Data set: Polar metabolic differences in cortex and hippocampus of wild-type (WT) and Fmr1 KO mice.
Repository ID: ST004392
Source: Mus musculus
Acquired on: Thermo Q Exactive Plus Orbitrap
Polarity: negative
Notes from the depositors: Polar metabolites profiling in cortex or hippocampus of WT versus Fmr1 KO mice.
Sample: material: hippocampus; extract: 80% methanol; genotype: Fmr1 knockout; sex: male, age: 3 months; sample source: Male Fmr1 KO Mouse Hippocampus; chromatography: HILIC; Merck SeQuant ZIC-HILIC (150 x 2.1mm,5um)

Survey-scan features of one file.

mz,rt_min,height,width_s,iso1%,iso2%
180.033,4.86,5.4e4,45,-,-
281.018,4.86,4.9e4,23,-,-
169.061,4.86,4.3e4,23,-,-
113.023,4.86,4.1e4,39,-,-
175.011,4.86,3.8e4,33,-,-
152.034,4.86,3.5e4,23,-,-
167.016,4.86,3.4e4,14,-,-
144.110,4.86,3.0e4,43,-,-
265.044,4.89,3.0e5,23,-,-
147.044,4.89,2.0e5,6,-,-
410.088,4.89,2.0e5,16,16,5
190.017,4.89,2.0e5,23,-,-
130.050,4.89,1.4e5,38,-,-
434.088,4.89,8.8e4,16,19,-
481.194,4.89,8.0e4,30,22,-
112.039,4.89,7.7e4,32,-,-
200.056,4.89,6.6e4,26,-,-
531.097,4.89,4.5e4,19,-,-
541.223,4.89,3.4e4,26,-,-
244.065,4.89,1.5e5,21,-,-
430.123,4.89,4.3e4,14,18,-
432.107,4.89,3.9e4,23,-,-
182.053,4.91,2.9e5,22,-,-
281.036,4.91,1.8e5,23,13,-
189.003,4.91,1.2e5,32,-,-
329.021,4.91,5.8e4,14,-,-
225.089,4.91,5.1e4,3,-,-
146.035,4.91,5.0e4,6,-,-
100.039,4.91,4.6e4,39,-,-
163.039,4.93,1.3e5,20,-,-
433.106,4.93,9.2e4,16,21,-
179.016,4.93,3.9e4,7,-,-
173.008,4.93,3.9e4,17,-,-
525.088,4.93,3.1e4,15,-,-
454.150,4.94,7.5e4,22,-,-
84.950,4.96,1.3e5,17,-,-
196.028,4.96,1.2e5,20,-,-
305.037,4.96,9.2e4,24,-,-
103.998,4.96,4.4e4,69,-,-
119.049,4.96,4.3e4,17,-,-
494.122,4.96,1.2e5,17,-,-
509.114,4.96,1.1e5,17,17,4
112.022,4.98,2.9e5,19,-,-
121.028,4.98,2.8e5,12,-,-
135.044,4.98,2.1e5,19,-,-
327.024,4.98,1.6e5,16,-,-
569.254,4.98,6.9e4,26,32,-
180.021,4.98,6.7e4,22,-,-
413.168,4.98,3.9e4,30,-,-
79.956,4.98,3.3e4,7,-,-
90.008,5.01,3.0e5,30,-,-
121.040,5.01,2.8e5,70,-,-
131.035,5.01,1.7e5,4,-,-
122.035,5.01,1.3e5,6,-,-
186.078,5.01,8.3e4,17,-,-
132.867,5.01,7.7e4,4,-,-
107.024,5.01,7.7e4,17,-,-
190.072,5.01,5.6e4,35,-,-
178.010,5.01,5.4e4,14,-,-
123.019,5.01,4.7e4,4,-,-
245.078,5.01,4.7e4,19,-,-
117.055,5.01,4.3e4,10,-,-
123.901,5.01,3.6e4,30,-,-
97.039,5.01,3.3e4,20,-,-
122.024,5.01,3.3e4,22,-,-
381.006,5.01,3.0e4,23,-,-
518.145,5.01,5.2e4,4,-,-
232.924,5.01,3.4e4,3,-,-
425.014,5.03,8.3e4,30,-,-
179.017,5.03,5.4e4,13,-,-
215.128,5.03,4.0e4,46,-,-
422.088,5.04,1.1e5,17,-,-
199.999,5.05,3.6e4,16,-,-
278.072,5.05,3.1e4,13,-,-
279.068,5.06,1.2e5,12,21,-
156.066,5.08,1.2e5,36,-,-
150.022,5.08,5.0e4,22,-,-
151.039,5.08,4.5e4,30,-,-
423.065,5.08,4.5e4,12,15,-
916.974,5.08,3.1e4,19,-,-
340.083,5.10,1.6e5,14,-,-
401.083,5.10,9.7e4,13,-,-
229.052,5.10,4.1e4,13,-,-
145.086,5.10,3.9e4,37,-,-
166.065,5.10,3.9e4,27,-,-
89.020,5.13,2.3e5,7,-,-
136.033,5.13,1.8e5,9,-,-
89.019,5.13,9.3e4,9,-,-
107.043,5.13,8.6e4,17,-,-
404.131,5.13,5.6e4,21,26,-
177.077,5.13,5.3e4,10,-,-
160.051,5.13,4.4e4,16,-,-
131.035,5.15,2.0e5,7,-,-
187.048,5.15,1.4e5,9,-,-
148.051,5.15,1.2e5,13,-,-
89.050,5.15,9.0e4,9,-,-
175.062,5.15,7.8e4,16,-,-
437.068,5.15,7.6e4,17,19,-
146.035,5.15,6.3e4,10,-,-
149.046,5.15,5.0e4,6,-,-
228.089,5.15,3.7e4,4,-,-
214.072,5.15,3.4e4,11,-,-
201.077,5.15,3.3e4,14,-,-
103.039,5.18,2.6e5,45,-,-
379.101,5.18,1.7e5,13,18,-
328.045,5.18,1.7e5,29,-,-
932.500,5.18,4.1e4,10,-,-
333.094,5.18,4.1e4,13,12,-
258.079,5.18,3.7e4,26,-,-
161.008,5.18,3.4e4,10,-,-
131.035,5.20,1.1e5,4,-,-
201.057,5.20,1.0e5,32,-,-
125.034,5.20,4.8e4,4,-,-
111.008,5.20,3.9e4,11,-,-
164.046,5.20,3.5e4,10,-,-
113.060,5.20,3.2e4,17,-,-
324.075,5.20,3.2e4,23,-,-
158.046,5.20,3.0e4,10,-,-
71.012,5.22,1.5e5,13,-,-
190.060,5.25,7.4e4,19,-,-
172.986,5.25,6.7e4,19,-,-
199.037,5.25,6.0e4,33,-,-
337.016,5.25,4.5e4,17,-,-
103.058,5.25,4.3e4,26,-,-
188.060,5.27,2.9e5,17,-,-
346.119,5.27,5.0e4,20,12,-
123.901,5.27,3.5e4,7,-,-
122.032,5.27,3.0e4,7,-,-
115.075,5.29,3.0e5,29,-,-
92.024,5.29,2.9e5,21,-,-
143.107,5.29,2.9e5,65,-,-
160.061,5.29,2.7e5,30,-,-
91.039,5.29,2.2e5,23,-,-
197.005,5.29,9.4e4,23,-,-
136.027,5.29,8.0e4,19,-,-
309.026,5.29,7.2e4,10,-,-
348.953,5.29,7.0e4,20,-,-
709.352,5.29,4.1e4,7,-,-
77.968,5.29,4.0e4,37,-,-
136.996,5.29,3.9e4,7,-,-
233.191,5.29,3.7e4,23,-,-
223.028,5.29,3.7e4,17,-,-
350.109,5.30,9.5e4,30,-,-
83.024,5.32,2.6e5,6,-,-
129.091,5.32,2.6e5,160,-,-
120.056,5.32,1.3e5,4,-,-
146.081,5.32,1.0e5,24,-,-
315.034,5.32,9.6e4,17,-,-
203.103,5.32,6.6e4,29,-,-
107.043,5.32,6.4e4,7,-,-
258.921,5.32,5.1e4,27,-,-
94.029,5.32,4.0e4,6,-,-
96.008,5.32,3.8e4,4,-,-
117.035,5.32,3.7e4,7,-,-
331.008,5.32,3.1e4,14,-,-
223.039,5.34,7.8e4,23,-,-
187.124,5.34,4.7e4,10,-,-
247.045,5.34,3.9e4,7,-,-
89.015,5.37,3.2e5,6,-,-
88.995,5.37,2.7e5,11,-,-
115.020,5.37,2.6e5,24,-,-
89.031,5.37,2.0e5,16,-,-
251.071,5.37,1.1e5,29,-,-
92.031,5.37,4.1e4,7,-,-
290.983,5.37,4.1e4,19,-,-
288.108,5.37,3.5e4,12,-,-
272.980,5.37,3.3e4,20,-,-
254.221,5.37,3.1e4,6,-,-
71.012,5.39,2.6e5,17,-,-
89.032,5.39,1.9e5,4,-,-
114.023,5.39,1.0e5,14,-,-
925.718,5.39,4.3e4,13,-,-
226.083,5.39,4.2e4,17,-,-
192.997,5.41,2.9e5,24,-,-
89.050,5.41,2.7e5,21,-,-
192.001,5.41,9.1e4,19,-,-
217.035,5.41,5.4e4,20,-,-
237.005,5.41,3.0e4,7,-,-
387.077,5.42,4.4e4,14,-,-
121.028,5.44,3.2e5,42,-,-
269.979,5.44,2.5e5,20,-,-
131.090,5.44,2.0e5,36,-,-
123.044,5.44,1.7e5,89,-,-
287.990,5.44,1.1e5,23,-,-
271.975,5.44,1.0e5,20,-,-
196.072,5.44,8.2e4,29,-,-
272.972,5.44,6.4e4,19,-,-
291.089,5.44,6.4e4,15,-,-
342.567,5.44,5.3e4,17,31,-
133.030,5.44,4.9e4,23,-,-
200.989,5.44,4.3e4,21,-,-
366.963,5.44,3.4e4,20,13,-
193.071,5.46,1.9e5,17,-,-
154.946,5.46,1.2e5,26,-,-
686.142,5.46,8.2e4,52,-,-
289.986,5.46,5.2e4,20,32,-
425.094,5.46,4.8e4,14,20,-
175.115,5.46,4.3e4,88,-,-
229.083,5.46,4.0e4,7,-,-
226.968,5.46,3.9e4,21,-,-
